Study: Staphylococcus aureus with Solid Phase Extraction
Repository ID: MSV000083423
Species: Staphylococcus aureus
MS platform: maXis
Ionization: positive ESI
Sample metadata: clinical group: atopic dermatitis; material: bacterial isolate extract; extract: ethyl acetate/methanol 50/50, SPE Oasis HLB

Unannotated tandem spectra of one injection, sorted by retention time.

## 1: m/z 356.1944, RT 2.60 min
- tall: 271.1398 356.1934
- medium: 101.0687 188.0589 212.1474 331.1292 331.6543
- short: 127.0359 313.2023

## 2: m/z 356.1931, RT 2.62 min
- tall: 356.1954
- medium: 116.0685 121.0696 213.0412 226.1572 271.1430 277.2529 303.1299 354.1288
- short: 308.0717 326.8968 338.1682

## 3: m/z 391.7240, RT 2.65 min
- tall: 147.0743 200.1372 268.2150 308.1940
- medium: 170.0419 184.1584 193.1349 228.1317 231.0965 266.1534 269.1508 280.1953 309.2071 326.2031

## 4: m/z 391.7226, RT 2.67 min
- tall: 147.0732 200.1380 228.1331 248.1210
- medium: 167.0790 170.0421 183.1176 221.1308 228.0953 262.1936 266.1476 280.1949 308.1879 312.1927

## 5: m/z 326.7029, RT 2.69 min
- tall: 169.1328 185.1616 244.1272
- medium: 115.0877 170.1450 185.0979 213.1324 213.1614 227.0979 267.1056 286.2805 302.9953 306.0427 307.1631

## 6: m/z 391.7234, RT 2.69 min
- tall: 147.0772 200.1392 201.1370 308.1953
- medium: 86.0923 102.0505 141.0967 150.0281 183.0841 183.1485 221.1327 228.1314 235.0706 374.2181

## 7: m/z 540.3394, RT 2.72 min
- tall: 540.3397
- medium: 183.1476 195.1120 234.1389 295.0992 314.6570 316.1175 330.2055 384.9296 395.2224 424.4852 427.2577 453.9398 498.4986

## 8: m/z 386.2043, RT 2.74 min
- tall: 96.0777 271.1464 386.2053
- medium: 136.0409 146.1006 187.0415 198.0537 243.1285 243.1497 251.9241 289.1502 301.0714 356.8665 364.2498

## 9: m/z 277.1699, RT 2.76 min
- tall: 86.0953 212.1022 229.1509
- medium: 87.0972 132.0499 167.1585 183.1480 184.1035 187.1447 211.1433 230.9580 233.0789 261.0813 264.1374

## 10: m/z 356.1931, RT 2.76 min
- tall: 356.1932
- medium: 164.1028 271.1451 325.1573
- short: 213.1173 272.1557 273.1763

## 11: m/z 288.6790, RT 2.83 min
- tall: 110.0709 116.0688 251.1491
- medium: 86.0865 111.0706 117.0742 178.1340 189.1070 223.1555 225.1691 252.1524
- short: 211.1322 235.1206 243.1272

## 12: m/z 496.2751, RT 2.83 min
- tall: 351.1999 379.1972
- medium: 183.1503 185.0795 231.1768 239.1264 253.0597 273.0265 301.1246 335.2081 348.9890 351.1703 450.2599 493.2238

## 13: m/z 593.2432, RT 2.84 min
- tall: 593.2346
- medium: 245.1330 300.0553 343.2029 361.0739 363.1836 368.0793 376.1440 404.1697 427.2314 486.2794 502.1657 534.2040 551.4424

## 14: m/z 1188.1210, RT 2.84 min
- tall: 267.1094 943.9895
- medium: 471.0788 944.9874
- short: 268.0838 268.1162 269.1131 281.0652 433.1718 556.0825 655.0967 681.0215 706.2187 943.8617

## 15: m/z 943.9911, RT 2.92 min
- tall: 943.9996
- medium: 484.8853 554.1320
- short: 327.2047 397.1595 605.0635 626.3190 636.9608 661.1749 771.3269 781.0096 841.2693 901.3206 922.0251

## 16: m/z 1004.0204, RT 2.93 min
- tall: 943.9905
- medium: 292.1003 306.1118 312.9610 326.2041 476.9996 665.5757 668.3398 943.9139 944.2474 944.9980 946.0117
- short: 381.8531 440.2917

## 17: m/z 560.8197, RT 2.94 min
- tall: 147.0806 170.0470 248.1202 453.2453 454.2509 555.3146
- medium: 102.0573 183.1505 230.1198 248.1600 340.1521 391.2265 409.2513 537.3085

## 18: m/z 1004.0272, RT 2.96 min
- tall: 943.9854
- medium: 329.0705 344.9881 377.2194 509.1504 524.7362 553.3558 585.1763 620.6029 626.8162 825.9526 909.9435 944.9403 945.0092

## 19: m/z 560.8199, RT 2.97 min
- tall: 147.0755 183.1456 211.1365 213.0869 243.1064 248.1223 453.2468 555.3170 556.3122
- medium: 147.0585 148.0749 170.0418 230.1060 538.3416

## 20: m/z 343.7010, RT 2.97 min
- tall: 214.1283 229.1541
- medium: 142.0940 211.1492 214.1582 230.1586 274.1453 310.1921
- short: 162.0976 179.0916 183.1559 215.1341 278.1514 293.1742

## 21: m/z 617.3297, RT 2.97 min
- tall: 211.1455 316.1808 617.3294
- medium: 183.1487 217.1303 245.1342 252.1355 302.1360 317.1872 403.2307 445.2489 484.2986 515.2903 562.2663

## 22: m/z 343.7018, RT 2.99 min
- tall: 229.1520
- medium: 169.1052 180.0759 197.0993 197.1367 211.1144 214.0631 214.1246 290.1138 310.1926 311.1559 320.9254 340.1615 342.1115

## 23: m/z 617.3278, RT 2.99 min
- tall: 173.1329 183.1469 211.1413 316.1866
- medium: 201.1210 212.1526 219.1392 228.1392 284.1304 285.9505 346.1563 399.1993 401.1416 416.2205

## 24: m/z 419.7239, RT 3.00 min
- tall: 217.1266 230.1090 231.1136 245.1284 337.2205 365.2155
- medium: 203.1294 211.1304 244.1311 253.1325 261.1298 325.1559 334.1623 365.1816

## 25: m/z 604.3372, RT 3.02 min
- tall: 340.1559 555.3126
- medium: 173.1289 183.1597 211.1452 226.1148 248.1268 312.1960 425.2590 453.2383 458.2811 556.3224
- short: 249.1262 454.2640

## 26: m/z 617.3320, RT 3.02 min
- tall: 173.1260 211.1399 248.1190 316.1765 447.2097 474.2098 475.2190 577.2864 617.3320
- medium: 150.0565 183.1462 213.8800 217.1308 363.1796

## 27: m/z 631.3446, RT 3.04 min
- tall: 284.1347 330.1955 631.3440
- medium: 183.0884 228.1667 252.0480 285.0640 302.1592 307.1548 332.1982 371.1776 373.2303 491.1966 629.3547

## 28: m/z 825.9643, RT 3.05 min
- tall: 825.9579
- medium: 198.1200 217.1057 322.9268 329.9375 338.9057 341.9333 359.8968 407.1263 434.1669 458.9059 563.9227 581.8963 789.9976

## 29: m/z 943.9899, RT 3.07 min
- tall: 943.9966
- medium: 173.9345 211.1521 362.2221 379.0930 462.1368 481.1493 617.1880 632.8140 653.3186 768.8632 902.9849
- short: 281.9944 503.2232

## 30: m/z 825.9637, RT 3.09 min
- tall: 825.9571
- medium: 226.1182 228.8816 230.1239 253.9304 333.8952 337.2130 394.9020 410.1624 471.9136 516.2358 564.3083 581.9432 806.9553

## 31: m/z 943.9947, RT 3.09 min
- tall: 943.9844
- medium: 155.0971 173.1243 267.1749 275.8908 308.1375 525.9478 543.9487 678.0218 901.9811
- short: 397.1693 584.2380 696.3567 922.9857

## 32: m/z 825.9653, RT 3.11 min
- tall: 825.9699
- medium: 208.1262 225.9215 245.8883 281.9312 304.0266 357.8759 367.1451 470.9042 500.0576 543.9557 581.9321 583.9371 724.6078

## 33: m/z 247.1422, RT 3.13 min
- tall: 120.0820 124.0788 172.1184 207.1075
- medium: 174.1208 199.0222 219.1536 243.0192

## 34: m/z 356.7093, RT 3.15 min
- tall: 197.1002 223.1190 229.1481 240.1374 300.1729
- medium: 118.0824 120.0801 165.1084 195.1192 217.1368 230.1630 266.0986 304.1797 320.1727

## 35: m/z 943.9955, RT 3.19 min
- tall: 943.9985
- medium: 226.1176 251.0443 321.9331 383.1991 401.1480 631.0984 631.2434 663.3438 734.3839 789.9622 884.3078 908.9042 941.0489

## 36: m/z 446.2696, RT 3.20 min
- tall: 229.1529 243.1060 326.2053
- medium: 172.1085 211.1423 327.2096 339.2109 340.1549 340.2046 341.1583 356.1067 358.2024 382.1832 400.8947

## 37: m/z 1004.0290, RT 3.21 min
- tall: 562.1177 943.9905
- medium: 337.2293 392.7058 401.1931 407.1760 410.1923 467.0139 555.2316 556.2796 589.3242 594.3087 658.1937 1002.5262

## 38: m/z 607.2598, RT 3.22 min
- tall: 607.2582
- medium: 213.0626 227.1169 231.1479 269.1182 403.9702 604.3578
- short: 226.1011 308.1999 392.1151 404.1333 417.1640 556.3110 578.4958

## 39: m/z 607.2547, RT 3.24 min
- tall: 229.1478 327.2094 501.0956 568.2427 607.2581
- medium: 249.1147 288.0903 298.1799 418.1862 419.1866 529.1142 540.2421 574.2654 605.3837

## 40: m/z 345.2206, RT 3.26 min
- tall: 229.1547 251.1497
- medium: 110.0679 116.0683 163.0693 178.1290 183.1516 211.1423 223.1458 229.1038 230.0817 240.1393 320.9795 332.0577

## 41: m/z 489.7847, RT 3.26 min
- tall: 201.1199 229.1517 326.2083
- medium: 173.1116 173.1321 198.1152 212.9960 327.1334 327.2083 328.2045 340.1583 342.1746 453.2524 453.4778

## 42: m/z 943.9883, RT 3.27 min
- tall: 944.0012
- medium: 249.1315 678.9011
- short: 406.0173 410.1772 447.2243 466.2714 653.7219 692.1141 747.9828 902.0063 902.0660 921.9897 942.3477

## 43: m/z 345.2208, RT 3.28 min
- tall: 223.1604 229.1536 251.1526
- medium: 110.0590 110.0732 117.0693 138.0694 223.1075 230.1656 244.1360 247.2396 326.2112 330.1702 334.2175

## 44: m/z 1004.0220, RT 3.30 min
- tall: 943.9904
- medium: 181.0928 230.1045 266.1171 309.1318 389.2139 418.1928 445.2010 527.2482 568.7934 913.4356 943.7707 944.9849 1001.5377

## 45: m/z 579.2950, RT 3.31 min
- tall: 229.1546
- medium: 183.1477 230.1594 440.2500
- short: 169.1069 185.0885 207.1065 256.1260 314.1512 419.1892 441.2480 534.2121 554.3427 571.2993

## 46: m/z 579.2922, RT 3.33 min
- tall: 229.1539
- medium: 167.0790 212.1037 230.1559 256.1270 309.1512 440.2509 441.2421 534.2212
- short: 207.1125 343.2025 403.1938 419.1896 490.2259

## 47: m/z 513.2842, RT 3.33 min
- tall: 245.1131
- medium: 171.1457 199.1404 217.1360 245.0752 342.1855 472.3033
- short: 103.0473 131.0539 246.1150 247.1165 295.1672 358.2087 455.2720

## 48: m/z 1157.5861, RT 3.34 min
- tall: 229.1553 1157.5845
- medium: 202.1253 332.1645 419.1986 440.2473 516.1967 534.2151 535.2294 605.2470 619.2974 690.3561 718.3269 929.4317

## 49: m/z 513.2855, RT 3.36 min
- tall: 245.1173
- medium: 171.1451 195.1147 197.1224 199.1360 217.1325 228.1421 293.1596 326.1979 358.2162 427.2702
- short: 120.0698 357.1450 473.2946

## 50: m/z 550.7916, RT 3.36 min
- tall: 230.1122
- medium: 133.9684 155.0844 231.1213 235.1382 245.1259 263.1394
- short: 115.9583 136.0717 183.1481 211.1469 213.0908 240.1739 252.1407

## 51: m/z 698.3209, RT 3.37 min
- tall: 217.0842 229.1532 288.1165
- medium: 171.0784 185.1021 244.1250 253.0996 302.1473 320.1665 343.2051 365.1806 462.2286 463.2404 698.3227

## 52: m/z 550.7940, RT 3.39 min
- tall: 230.1122
- medium: 115.9609 133.0622 133.9740 183.1516 198.1196 231.1131 235.1431 240.1738 250.9151 365.1896 365.2131 389.2195
- short: 116.0689

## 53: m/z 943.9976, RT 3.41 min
- tall: 943.9912
- medium: 199.0896 254.1584 279.0807 347.1814 529.2623 556.2175 863.9402
- short: 229.9187 272.1313 500.2267 501.2446 554.2975 615.2455

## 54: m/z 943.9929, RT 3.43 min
- tall: 944.0004
- medium: 183.1549 217.0655 252.1455 258.1211 280.1613 358.1601 367.1704 424.4754 621.2886 693.3448 745.3295 939.5333 942.4454

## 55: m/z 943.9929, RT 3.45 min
- tall: 943.9921
- medium: 108.0336 310.0314
- short: 136.0726 244.1164 293.1286 340.1720 346.1434 381.8397 438.2293 441.2495 479.2871 721.7642 744.3875

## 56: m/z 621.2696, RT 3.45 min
- tall: 331.9565 393.9713 540.0031 621.2711
- medium: 227.9271 228.9120 245.9467 250.9256 272.9320 287.9556 289.9415 417.1745 477.9862 558.0065

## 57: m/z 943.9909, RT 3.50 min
- tall: 943.9845
- medium: 164.9254 213.1245 240.1439 268.1673 299.1494 492.9574 554.3125 668.0146 707.2969 732.4232 789.9475
- short: 287.0244 908.3943

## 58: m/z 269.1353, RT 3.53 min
- tall: 269.1326
- short: 261.0534

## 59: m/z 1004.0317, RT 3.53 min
- tall: 944.0005
- medium: 86.0960 305.6747 431.2017 491.6813 555.3082 617.9749 781.0272 789.9922 922.9905 927.9477 943.8920 944.9444 996.4690

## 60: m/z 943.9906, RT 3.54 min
- tall: 213.1215 421.2176 450.2633 471.1396 529.9529 592.2726 654.7878 664.3888 677.9703 691.3337 769.5737 895.4382
- medium: 653.3741 904.4296

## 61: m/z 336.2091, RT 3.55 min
- tall: 86.0946 120.0796 126.0536 132.1002 171.1519 195.1116 199.1456 245.1254
- medium: 98.0606 167.1163 213.1494 218.1330 232.8899 279.1750

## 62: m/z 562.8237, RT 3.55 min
- tall: 118.0870 199.1422 344.1814
- medium: 171.1478 200.1387 217.1408 227.1038 326.1648 342.1897 345.1791 358.2132 427.2669 455.2581 472.2361

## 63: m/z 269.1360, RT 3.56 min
- tall: 269.1394
- medium: 217.1835 245.0398 247.0098

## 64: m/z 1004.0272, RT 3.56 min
- tall: 944.0019 944.9785
- medium: 279.1541 311.1886 502.8896 532.2079 625.8008 678.0178 741.3879 943.9074 945.9634 946.0405
- short: 714.3441 930.4650

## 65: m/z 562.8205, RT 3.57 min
- tall: 199.1447 245.1235 344.1790
- medium: 171.1473 172.1514 199.1108 227.0966 228.1054 342.1780 345.1850 358.2067 405.2094 455.2238 473.2826

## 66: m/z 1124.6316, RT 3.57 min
- tall: 583.3290 926.5001 927.4841
- medium: 245.1261 296.1962 314.1482 342.1751 343.1766 455.2632 472.2393 486.2662 584.3303 809.4343 928.5043

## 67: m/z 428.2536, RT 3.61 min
- tall: 428.2531
- medium: 188.1439 285.1926 286.1962
- short: 116.0622 138.1260 189.1496 200.9712 236.1431 285.1646 308.9274 332.2075 342.1808 371.3395

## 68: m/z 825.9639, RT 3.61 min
- tall: 825.9709
- medium: 276.1062 376.1581 409.2352 467.9233 472.9139 559.9323 562.2308 581.9346 629.1235 693.9379 695.9481 714.9775 747.0117

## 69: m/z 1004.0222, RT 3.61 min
- tall: 944.0079 944.9954
- medium: 357.8677 409.1425 454.7784 598.2059 610.1957 619.0197 802.7540 840.3952 863.8833 943.7557 943.8729 946.0335

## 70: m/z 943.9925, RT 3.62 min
- tall: 943.9890
- medium: 198.8585 205.0896 219.0822 304.1051 317.1251 389.9361 471.2332 485.2422 805.4316 872.8692 879.4433
- short: 447.1848 896.2471

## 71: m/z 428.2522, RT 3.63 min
- tall: 428.2536
- medium: 97.0281 285.1877 331.2047
- short: 138.1149 188.1389 190.1475 286.2021 309.1302 312.1958 332.0933 332.2130 339.2411 405.2550

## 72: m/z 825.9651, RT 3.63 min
- tall: 825.9702
- medium: 167.0434 168.1170 180.9281 217.9555 218.1285 236.9216 274.8989 319.9474 359.8902 392.1375 395.2455 578.2643 823.4187

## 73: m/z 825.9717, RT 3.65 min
- tall: 210.9045 235.1575 245.8970 261.9160 263.9146 297.1950 346.0443 382.8389 401.1924 455.2469 474.2849 644.1031 675.3265 822.0247

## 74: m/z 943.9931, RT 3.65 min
- tall: 943.9893
- medium: 181.0582
- short: 205.1199 340.9089 363.3549 376.1651 414.0696 553.1299 637.9129 677.9735 781.6232 789.9980 826.9991 827.9274

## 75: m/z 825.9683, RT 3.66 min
- tall: 193.0946 213.0807 247.8953 279.1203 292.1304 320.9101 337.9011 397.1850 410.0276 471.9115 580.9184 663.1130 737.4254 823.0029

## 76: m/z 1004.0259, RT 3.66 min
- tall: 943.9828
- medium: 101.0706 197.0786 228.9274 315.1167 382.7341 659.9307 859.9414 860.9595 914.8883 917.7379 943.8344 943.9120 945.0029

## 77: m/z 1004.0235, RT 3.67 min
- tall: 943.9880
- medium: 350.1091 436.2363 944.9656 945.0040
- short: 83.0132 233.8988 370.0952 382.2045 446.2408 922.9224 943.5002 946.0236 1001.4039

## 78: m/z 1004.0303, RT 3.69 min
- tall: 943.9820 945.0015
- medium: 283.1343 329.9241 345.1726 384.2146 402.1828 463.9582 534.7582 716.8228 769.3692 909.5396 943.9156 945.9990

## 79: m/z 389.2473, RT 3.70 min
- tall: 389.2507
- medium: 167.0302 198.0885 211.1382 233.9054 245.1344 279.1615 312.9676

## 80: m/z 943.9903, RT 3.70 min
- tall: 944.0023
- medium: 108.0542 213.1256 347.1592 362.8970 386.1405 502.1030 607.0514 651.1888 749.6301 758.8666 789.9991 813.9255 940.3353

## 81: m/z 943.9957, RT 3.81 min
- tall: 943.9924
- medium: 186.1283 188.0693 218.1329 229.1511 245.1296 246.1294 335.9703 473.2675 656.3117 701.2952 749.9241 791.0117 902.9760

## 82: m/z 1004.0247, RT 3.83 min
- tall: 943.9911
- medium: 83.0207 155.0706 493.2717 531.2159 623.2745 699.7843 724.9167 945.0119 945.9938
- short: 608.2706 798.7705 943.9018 1001.4429

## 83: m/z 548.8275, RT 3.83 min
- tall: 133.9662 473.2761
- medium: 120.0768 184.1126 195.1140 197.1279 245.1233 279.1691 297.9338 298.1801 299.9051 361.1986 474.2793 543.9945

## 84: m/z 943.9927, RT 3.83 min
- tall: 943.9821
- medium: 166.0890 169.1285 183.1092 212.1037 217.0818 568.3033 597.9666 614.7496 629.1235 662.3657 751.1490 875.8381 893.3826

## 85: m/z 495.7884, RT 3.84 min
- tall: 127.0898 132.0987 171.1100 172.1157 197.1288 199.1089 298.1787 298.2088 382.1736 397.2531 433.2216 445.2565 474.2859 495.7896

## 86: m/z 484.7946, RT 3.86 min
- tall: 132.1012 397.2413 473.2751
- medium: 86.0956 169.1323 197.1285 279.1686 296.1932 298.1754 299.1767 342.1767 345.7109 346.2129 398.2491

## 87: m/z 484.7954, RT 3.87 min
- tall: 132.1013 473.2751
- medium: 86.0963 120.0798 199.1066 279.1709 280.1643 296.1948 298.1763 299.1824 346.2174 376.2189 397.2518 398.2491

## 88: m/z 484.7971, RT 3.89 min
- tall: 86.0961 132.1014 298.1769 397.2452
- medium: 120.0740 132.0787 228.0630 240.8302 321.1953 342.1756 346.2142 395.2681 473.2707 474.2727

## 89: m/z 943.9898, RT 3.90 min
- tall: 943.9923
- short: 205.1107 216.1067 230.1090 231.1255 257.8055 543.7383 739.8787 789.9227 789.9778 791.0042 887.4742 888.4663 914.4844

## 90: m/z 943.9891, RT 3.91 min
- tall: 943.9994
- medium: 277.1258 308.1915 361.1610 418.2435 496.1629 504.0871 583.2623 658.7778 672.7486 678.2928 756.7242 824.2313 880.1857

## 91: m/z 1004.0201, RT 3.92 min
- tall: 943.9956
- medium: 340.1620 341.1782 385.2248 558.9785 626.9042 639.3079 661.3517 701.2515 853.8992 891.3582 913.0134 944.9942 1001.4545
